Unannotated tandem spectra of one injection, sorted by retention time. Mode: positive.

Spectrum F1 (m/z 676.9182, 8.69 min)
# Ion m/z;Intensity
171.112;91
187.108;186
201.121;85
213.158;134
253.154;231
267.171;292
271.168;124
285.181;212
326.244;999
327.249;133
329.182;320
342.237;136
343.197;110
344.199;82
356.253;132
370.234;383
384.249;321
439.327;589
440.329;93
442.267;121
469.305;98
483.318;320
484.320;152
552.413;158
553.418;96
555.345;89
596.401;120
668.532;119

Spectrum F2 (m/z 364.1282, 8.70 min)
# Ion m/z;Intensity
130.065;999
131.069;110
170.060;52
228.031;33
257.063;44
268.041;54
275.065;35
314.081;35
364.132;194

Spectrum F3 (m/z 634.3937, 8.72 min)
# Ion m/z;Intensity
116.071;203
129.101;648
143.081;306
186.149;156
187.108;284
187.143;201
196.134;277
214.145;257
215.139;203
225.160;116
232.131;148
253.154;360
258.145;999
259.147;208
271.163;125
328.270;114
342.239;483
353.228;112
356.217;306
370.234;599
371.232;465
428.153;130
469.302;608
470.307;217
484.310;110
541.229;110
582.384;110
585.363;143

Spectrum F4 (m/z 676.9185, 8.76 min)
# Ion m/z;Intensity
129.101;209
187.108;280
214.144;136
253.155;227
258.145;88
270.181;87
271.165;115
298.177;90
326.245;74
329.182;607
330.185;94
342.239;330
343.198;109
343.242;71
370.234;999
371.237;192
442.266;193
469.303;109
483.318;686
484.321;174
555.350;66
570.356;119
570.858;74
596.400;197
656.398;129
672.277;65
673.282;108
676.924;76

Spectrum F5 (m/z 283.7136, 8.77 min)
# Ion m/z;Intensity
103.054;38
105.035;53
115.055;48
127.055;34
129.102;96
142.040;41
155.061;56
178.079;30
189.068;41
190.080;67
191.085;666
192.093;917
193.096;158
202.078;205
203.085;313
204.092;129
205.101;108
219.080;96
220.089;999
221.091;142
222.095;35
231.081;36
235.113;85

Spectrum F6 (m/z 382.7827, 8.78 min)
# Ion m/z;Intensity
95.085;305
100.999;188
115.055;197
129.102;999
130.065;657
131.067;220
147.112;427
151.085;206
193.102;539
221.097;361
231.080;427
249.092;558
257.201;230
258.183;211
275.207;230
276.706;295
303.099;661
326.246;671
331.133;220
344.919;197
354.132;225
364.136;338
366.914;310
372.246;211
373.927;263
376.295;239
378.304;319
378.792;328

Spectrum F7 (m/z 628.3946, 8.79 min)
# Ion m/z;Intensity
129.102;355
161.094;104
186.149;124
196.132;112
214.144;190
232.129;718
233.134;110
246.147;98
253.154;500
254.152;81
270.182;181
271.166;196
298.176;109
312.192;87
342.238;421
343.241;148
345.213;421
346.219;80
370.234;999
371.238;201
458.297;78
469.304;90
483.320;883
484.318;85
521.828;92
522.331;110
559.343;88
596.399;244

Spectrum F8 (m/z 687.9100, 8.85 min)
# Ion m/z;Intensity
129.101;202
186.150;132
187.108;491
196.133;115
201.123;241
214.144;239
215.140;144
253.155;226
267.169;216
285.124;125
285.181;143
302.150;193
326.243;137
329.182;201
342.239;428
343.198;350
351.165;137
370.234;999
371.236;191
384.250;322
388.165;200
464.249;115
483.318;748
484.319;222
581.350;125
581.847;113
596.402;133
687.911;618

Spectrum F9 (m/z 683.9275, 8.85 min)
# Ion m/z;Intensity
129.102;156
143.118;143
187.107;314
196.132;149
201.122;430
214.142;201
253.154;300
267.170;530
270.183;119
271.166;151
285.181;346
298.177;129
329.183;250
342.239;307
343.199;679
356.254;174
370.234;999
371.237;199
384.250;760
385.254;176
456.282;329
483.317;926
484.320;235
497.335;165
577.365;152
596.398;234
670.417;130
683.930;163

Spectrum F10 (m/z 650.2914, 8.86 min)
# Ion m/z;Intensity
120.079;743
143.079;266
143.131;226
159.094;638
196.134;648
232.127;276
254.110;356
267.172;793
285.125;377
285.183;246
317.153;276
321.158;286
322.161;367
334.149;306
349.153;321
356.253;427
384.250;477
388.173;301
536.231;271
555.844;236
632.366;427
637.861;231
646.395;321
646.890;306
647.373;999
647.877;673
648.379;477
650.298;356

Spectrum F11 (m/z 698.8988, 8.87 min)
# Ion m/z;Intensity
187.108;115
201.125;85
214.144;79
253.155;57
267.169;101
268.174;42
271.168;41
285.180;91
340.260;54
354.278;51
356.254;66
365.181;36
370.232;90
384.248;175
453.345;35
483.317;67
497.335;59
552.828;36
588.356;42
588.853;38
629.872;61
680.897;35
694.922;211
695.419;123
695.899;511
696.400;459
696.901;197
698.907;999

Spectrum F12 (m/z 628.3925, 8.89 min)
# Ion m/z;Intensity
116.068;251
129.102;999
130.084;172
144.062;228
161.091;655
175.044;265
196.134;335
214.143;205
232.129;655
253.156;548
255.169;205
256.165;228
271.165;246
298.173;251
313.157;172
329.184;181
342.239;344
345.215;297
355.237;167
370.235;339
396.253;214
482.986;177
488.864;195
541.339;181
569.733;209
614.445;167
618.110;223
624.413;349

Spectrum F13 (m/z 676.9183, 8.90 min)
# Ion m/z;Intensity
129.102;234
187.107;248
196.133;106
213.159;74
214.144;123
253.153;183
258.144;111
271.168;113
326.245;558
327.248;132
329.183;630
330.186;108
342.239;401
343.241;87
370.234;999
371.237;181
439.328;212
442.269;223
483.319;743
484.322;187
555.349;87
570.357;115
570.858;91
596.400;188
597.407;76
656.397;173
657.404;74
667.923;102

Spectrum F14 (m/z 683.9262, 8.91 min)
# Ion m/z;Intensity
143.117;124
187.108;319
196.134;82
214.144;93
258.146;81
267.171;604
268.175;87
284.197;67
285.181;383
286.184;61
298.176;83
329.182;615
330.185;89
343.199;70
356.255;288
370.236;82
384.249;999
385.252;217
442.266;193
483.317;101
497.334;661
498.336;176
555.351;87
577.364;123
577.866;80
610.417;192
656.397;116
683.934;136

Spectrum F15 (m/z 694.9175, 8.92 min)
# Ion m/z;Intensity
143.117;117
171.114;72
186.149;75
187.108;447
196.134;98
201.124;158
214.144;120
258.141;78
267.171;663
268.173;160
285.181;371
329.185;169
343.197;199
351.165;122
356.255;215
384.249;999
384.298;72
385.253;207
456.282;89
497.333;409
498.337;144
552.835;99
553.339;72
588.357;177
588.856;100
610.417;117
685.913;69
694.920;768

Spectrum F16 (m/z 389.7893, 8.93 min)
# Ion m/z;Intensity
95.085;242
105.031;247
109.097;247
114.089;483
115.054;220
119.087;247
128.106;274
129.100;408
130.065;311
134.953;295
136.974;886
142.087;478
149.022;999
150.024;193
151.088;387
152.965;204
179.091;258
185.166;199
199.184;311
203.086;290
213.160;644
216.983;215
221.096;242
230.965;204
277.210;210
313.168;210
326.244;338
331.179;252

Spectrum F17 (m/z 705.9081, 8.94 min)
# Ion m/z;Intensity
201.125;36
267.172;41
285.181;27
384.251;34
497.334;36
680.890;26
683.893;40
695.926;29
701.928;40
702.431;30
702.907;855
703.407;713
703.473;37
703.907;317
705.913;999

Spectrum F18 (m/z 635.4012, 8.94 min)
# Ion m/z;Intensity
116.071;133
143.081;160
186.151;133
196.134;155
232.130;364
233.135;135
246.144;225
253.156;180
258.145;130
267.169;783
271.163;178
285.183;261
286.183;108
298.179;142
342.239;227
345.214;324
370.233;232
384.250;698
385.251;191
483.317;171
484.315;137
497.334;218
498.337;169
528.837;169
596.409;182
610.417;133
626.402;135
633.270;999

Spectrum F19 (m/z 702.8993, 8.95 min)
# Ion m/z;Intensity
130.086;48
159.093;57
196.134;26
267.171;65
272.159;25
285.180;30
299.142;34
316.165;128
331.167;64
343.197;34
345.170;25
360.168;55
384.250;58
385.252;33
388.166;120
389.166;29
453.342;29
497.338;56
546.252;29
574.245;51
595.868;27
639.873;32
683.904;41
684.401;42
696.413;31
698.909;48
699.411;27
702.906;999

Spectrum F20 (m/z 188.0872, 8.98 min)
# Ion m/z;Intensity
97.967;197
100.038;126
100.933;161
104.049;203
107.978;191
108.081;185
111.101;132
116.995;132
118.065;263
119.967;150
120.079;401
123.089;281
124.075;185
126.966;580
127.974;203
128.937;239
128.962;257
132.075;203
132.988;132
145.084;161
145.098;227
148.076;174
148.110;138
150.091;365
163.087;999
164.107;437
170.046;275
176.107;197

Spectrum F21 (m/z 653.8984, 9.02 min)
# Ion m/z;Intensity
119.084;244
129.102;465
161.092;200
187.109;275
200.129;372
214.143;357
239.140;506
253.156;193
256.165;249
258.145;218
270.179;185
328.224;678
329.184;218
342.204;360
342.238;326
356.217;999
370.234;709
389.800;208
437.195;362
442.266;349
455.288;596
456.288;270
469.304;496
483.323;211
547.336;190
568.367;205
652.395;434
653.900;341

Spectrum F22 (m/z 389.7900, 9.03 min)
# Ion m/z;Intensity
114.091;314
129.101;691
136.974;389
142.085;430
147.109;320
149.024;929
166.053;627
208.108;331
214.988;354
220.173;505
221.093;424
230.962;500
248.970;447
249.089;354
277.212;383
292.726;401
310.237;314
326.245;796
328.246;383
333.251;546
333.751;378
378.260;320
378.303;691
378.805;412
378.963;349
381.239;378
387.313;999
387.811;337

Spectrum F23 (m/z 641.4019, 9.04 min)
# Ion m/z;Intensity
119.085;643
129.103;105
166.039;375
175.044;263
185.012;127
186.149;80
214.141;98
224.127;108
228.172;75
233.075;724
253.156;187
258.146;329
298.177;143
300.113;999
301.115;121
304.101;78
342.239;135
367.149;577
367.652;169
370.236;142
371.232;185
434.186;585
434.682;161
435.183;128
437.196;256
453.150;72
483.317;82
484.315;80

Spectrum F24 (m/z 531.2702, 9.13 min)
# Ion m/z;Intensity
97.099;33
100.074;91
110.059;154
111.043;118
119.086;114
128.070;974
129.076;44
133.065;53
135.080;34
146.080;188
151.083;34
152.069;34
154.158;157
170.081;999
171.085;122
175.033;32
188.093;534
189.094;75
204.137;48
267.105;31
298.118;35
317.221;223
318.222;38
345.218;30
394.200;40
394.701;53
406.291;89

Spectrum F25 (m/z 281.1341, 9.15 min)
# Ion m/z;Intensity
105.033;48
107.084;48
115.054;102
127.054;47
129.101;43
142.040;38
155.060;45
178.078;40
189.071;41
190.076;139
191.085;726
192.093;900
193.099;175
202.077;194
203.086;390
204.092;142
205.102;152
219.080;85
220.089;999
221.092;205
222.094;36
231.083;36
235.112;82

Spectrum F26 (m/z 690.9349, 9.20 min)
# Ion m/z;Intensity
143.118;138
196.133;110
201.124;419
202.126;72
267.171;575
268.173;90
272.162;127
285.181;432
286.184;81
298.176;91
326.243;96
340.258;144
343.198;722
344.200;70
356.254;327
370.234;84
384.250;999
385.253;222
456.281;260
457.282;115
497.333;882
498.337;208
584.374;164
584.876;106
610.417;270
611.421;111
670.412;83
690.937;133

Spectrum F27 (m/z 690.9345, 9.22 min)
# Ion m/z;Intensity
143.118;147
196.134;106
201.124;378
214.145;68
267.171;599
268.173;83
272.159;64
285.180;364
286.185;78
326.243;212
340.260;196
343.199;518
344.198;109
356.255;316
357.258;84
384.250;999
385.251;210
453.343;112
456.280;186
497.334;719
498.337;168
569.367;101
584.376;138
584.870;100
610.417;274
611.419;96
670.413;88
690.938;143

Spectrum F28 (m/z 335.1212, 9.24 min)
# Ion m/z;Intensity
96.078;130
101.950;224
107.963;122
121.098;122
130.087;169
131.000;201
132.934;102
134.979;165
137.019;110
147.109;185
153.870;106
154.087;130
156.032;126
164.990;106
174.050;110
178.953;106
179.965;326
185.166;201
192.057;189
194.088;106
197.973;122
198.974;106
204.089;208
213.164;169
216.958;118
222.160;118
245.119;118
335.126;999

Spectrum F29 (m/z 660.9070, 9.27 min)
# Ion m/z;Intensity
129.101;365
157.096;68
186.149;159
187.107;114
196.133;123
214.144;271
253.155;450
254.158;78
256.165;143
271.165;234
324.229;66
329.183;213
342.238;499
343.243;71
356.218;114
370.234;999
371.237;213
442.265;86
469.302;541
470.304;187
554.344;175
554.847;139
555.348;85
561.848;53
582.385;54
651.909;97
652.409;66
660.911;91

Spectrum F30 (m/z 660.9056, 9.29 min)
# Ion m/z;Intensity
129.102;336
157.097;66
186.149;140
187.108;76
196.134;94
200.128;75
214.144;234
239.139;89
253.154;415
256.166;104
271.165;178
324.229;60
328.225;84
329.183;142
342.239;411
343.242;63
356.218;219
370.234;999
371.237;188
442.267;77
469.302;717
470.306;165
554.343;235
554.844;159
555.348;103
651.906;117
652.409;67
660.912;120

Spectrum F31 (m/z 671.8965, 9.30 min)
# Ion m/z;Intensity
129.102;231
186.149;146
196.132;96
200.128;103
214.144;332
239.138;99
253.155;253
271.166;187
324.228;74
326.245;400
327.248;87
328.226;127
342.238;296
356.219;185
370.234;582
371.235;130
439.329;232
469.303;347
470.303;155
487.292;81
536.825;83
565.335;170
565.834;190
572.344;126
629.362;83
662.899;115
663.398;136
671.901;999

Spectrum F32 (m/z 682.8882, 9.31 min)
# Ion m/z;Intensity
129.103;25
326.244;27
340.258;25
670.871;26
671.911;19
679.885;630
680.386;470
680.887;211
682.894;999

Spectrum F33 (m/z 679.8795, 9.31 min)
# Ion m/z;Intensity
116.069;13
253.155;16
271.195;12
326.247;28
342.235;22
356.220;19
367.132;25
368.138;14
370.234;34
372.173;21
384.247;13
469.300;17
648.396;15
651.873;14
657.879;33
658.371;14
658.859;14
660.878;24
661.368;15
661.867;16
661.919;14
668.424;13
670.890;17
671.382;22
671.904;38
672.407;30
673.888;15
679.885;999

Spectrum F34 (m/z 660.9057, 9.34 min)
# Ion m/z;Intensity
129.102;346
182.118;149
187.108;130
200.128;293
214.144;231
239.139;291
253.155;333
256.166;140
257.151;127
270.181;137
271.166;169
328.223;470
329.182;193
342.239;415
356.219;903
357.223;166
370.234;999
371.236;231
442.267;153
469.303;993
470.306;237
483.317;165
554.344;280
554.845;228
561.353;252
561.853;145
651.904;230
652.407;157

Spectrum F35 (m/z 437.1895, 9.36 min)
# Ion m/z;Intensity
95.088;14
105.068;13
109.099;20
121.073;14
121.101;13
123.042;13
129.103;15
149.023;21
161.969;17
169.045;14
175.036;18
199.144;14
203.180;13
246.944;13
275.171;16
281.159;20
285.110;13
289.263;14
303.121;109
303.175;14
317.276;13
321.107;21
375.155;15
383.945;14
401.335;15
413.301;13
416.264;16
437.194;999

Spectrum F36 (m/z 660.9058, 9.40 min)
# Ion m/z;Intensity
129.102;367
157.097;67
186.149;129
187.108;76
196.133;92
214.143;289
253.154;327
254.158;68
256.166;98
258.147;54
271.167;133
324.228;71
329.182;163
342.239;391
343.241;64
356.217;93
370.234;999
371.237;213
442.265;81
469.302;542
470.305;150
554.344;235
554.844;132
555.346;92
582.385;68
651.907;88
652.405;60
660.912;103

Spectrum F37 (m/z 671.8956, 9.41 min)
# Ion m/z;Intensity
129.102;261
186.149;200
196.134;110
214.143;151
253.154;246
254.157;76
256.166;66
271.167;95
324.226;58
326.244;298
327.246;90
342.240;330
370.234;752
371.236;138
439.327;146
440.327;53
469.303;311
470.305;86
487.291;92
487.793;66
536.823;72
565.333;334
565.836;209
566.334;97
662.896;103
663.396;75
663.898;55
671.900;999

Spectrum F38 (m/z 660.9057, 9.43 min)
# Ion m/z;Intensity
129.101;361
157.097;71
186.149;170
187.108;71
196.132;87
214.144;289
253.155;353
254.158;58
256.165;115
271.166;190
324.229;47
329.183;146
342.239;422
343.242;90
356.218;90
370.234;999
371.237;220
442.266;88
469.302;696
470.305;168
525.833;51
554.343;279
554.844;195
555.346;74
582.387;68
651.905;99
652.406;71
660.911;136

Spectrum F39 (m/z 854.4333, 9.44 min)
# Ion m/z;Intensity
437.193;490
438.198;124
439.198;24
628.274;25
695.352;17
697.333;15
741.356;80
742.359;49
810.412;28
854.437;999

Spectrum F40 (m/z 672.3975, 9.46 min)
# Ion m/z;Intensity
95.085;145
129.101;999
157.098;198
172.131;229
182.118;273
185.165;181
186.148;324
187.108;177
196.133;483
200.127;185
213.160;197
214.143;287
239.140;357
253.156;551
271.166;269
326.245;732
327.247;218
328.224;350
342.238;308
356.219;543
370.233;838
439.328;272
469.303;564
487.787;144
494.298;198
565.332;273
572.842;149
672.397;372

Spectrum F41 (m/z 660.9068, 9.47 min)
# Ion m/z;Intensity
129.102;474
172.133;133
182.117;84
187.109;150
200.128;295
214.144;150
239.138;198
253.157;131
257.151;157
258.146;81
270.182;82
328.224;400
329.182;173
342.240;192
356.218;999
357.221;195
370.235;503
371.236;121
442.265;129
469.303;728
470.308;225
554.346;115
554.845;124
561.349;247
561.851;131
582.386;100
651.906;114
660.912;157

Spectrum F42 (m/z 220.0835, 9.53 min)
# Ion m/z;Intensity
165.070;127
189.070;178
190.077;155
191.085;999
192.092;320
193.096;45

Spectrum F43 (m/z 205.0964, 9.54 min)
# Ion m/z;Intensity
114.045;66
115.053;80
126.046;72
127.054;377
128.061;248
129.044;36
129.067;34
142.041;78
145.064;65
155.060;510
156.063;48
165.070;133
177.070;30
178.078;232
179.083;63
189.070;395
190.077;470
191.082;80
201.068;56
202.078;973
203.085;999

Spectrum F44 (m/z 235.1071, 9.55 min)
# Ion m/z;Intensity
105.032;56
115.053;131
127.054;35
128.061;37
155.061;41
165.070;79
178.078;31
189.070;62
190.077;113
191.086;704
192.092;340
193.097;67
201.069;46
202.078;999
203.084;652
204.092;248
205.099;57
219.080;238
220.088;771
221.092;132
231.080;49

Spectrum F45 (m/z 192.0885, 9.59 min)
# Ion m/z;Intensity
115.053;76
152.062;59
165.070;454
166.074;64
189.070;943
190.077;545
192.092;999

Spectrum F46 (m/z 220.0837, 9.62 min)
# Ion m/z;Intensity
115.054;32
165.070;82
189.070;133
190.077;125
191.086;999
192.092;339
193.097;55

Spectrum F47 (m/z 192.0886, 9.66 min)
# Ion m/z;Intensity
98.059;120
100.074;78
107.011;41
107.048;146
108.079;67
115.054;83
120.078;49
124.111;114
135.052;45
136.112;67
139.086;61
141.071;41
141.143;51
150.093;128
151.122;81
152.062;147
153.066;64
154.073;152
163.087;219
164.062;87
164.107;165
165.070;365
166.074;65
169.132;60
189.071;898
189.186;40
190.077;527
192.092;999

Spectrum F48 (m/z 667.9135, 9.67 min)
# Ion m/z;Intensity
129.101;227
143.116;47
186.149;102
187.107;73
196.132;71
214.144;192
215.146;58
253.155;314
267.170;91
270.182;79
271.166;216
326.243;105
329.183;159
342.239;349
343.242;86
370.234;999
371.237;148
384.250;106
442.268;61
483.318;588
484.320;147
532.840;47
561.352;213
561.855;178
596.400;47
658.914;127
659.416;56
667.920;129

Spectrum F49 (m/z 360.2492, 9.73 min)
# Ion m/z;Intensity
105.032;82
107.085;60
120.084;60
132.101;97
141.070;71
190.076;58
192.092;263
193.095;86
197.101;78
202.074;67
203.085;146
205.102;413
206.103;62
220.088;999
221.092;301
231.081;228
235.113;170
239.075;56
246.184;62
251.162;142
261.065;67
263.106;58
264.108;134
266.287;69
269.036;63
276.032;80
281.119;108
303.098;56

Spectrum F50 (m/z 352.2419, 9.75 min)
# Ion m/z;Intensity
115.052;29
121.101;36
129.067;28
129.101;36
136.974;34
136.988;28
143.088;30
154.053;47
161.061;37
164.124;31
169.049;27
187.092;42
191.081;42
192.094;99
199.156;33
203.088;32
204.090;45
205.100;27
212.114;28
220.089;143
235.118;28
239.162;385
239.197;34
240.167;50
267.030;30
290.057;27
313.103;35
352.246;999

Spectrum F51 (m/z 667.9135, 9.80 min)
# Ion m/z;Intensity
129.102;277
157.097;36
186.149;119
187.108;61
196.133;80
214.144;233
253.155;288
254.158;36
270.181;73
271.165;134
324.227;48
329.183;114
342.239;353
343.243;74
370.234;999
371.237;210
442.267;77
483.317;576
484.320;133
532.840;48
561.352;237
561.853;176
562.354;62
596.401;55
656.395;35
658.914;69
659.416;61
667.919;115

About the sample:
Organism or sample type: Photorhabdus or Xenorhabdus
Mass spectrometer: impact
Preparation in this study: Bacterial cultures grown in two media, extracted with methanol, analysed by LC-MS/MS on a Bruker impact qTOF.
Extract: methanol
Material: bacterial culture extract
Method: Bruker impact qTOF LC-MS/MS
Title: PhotoXeno Thai screen
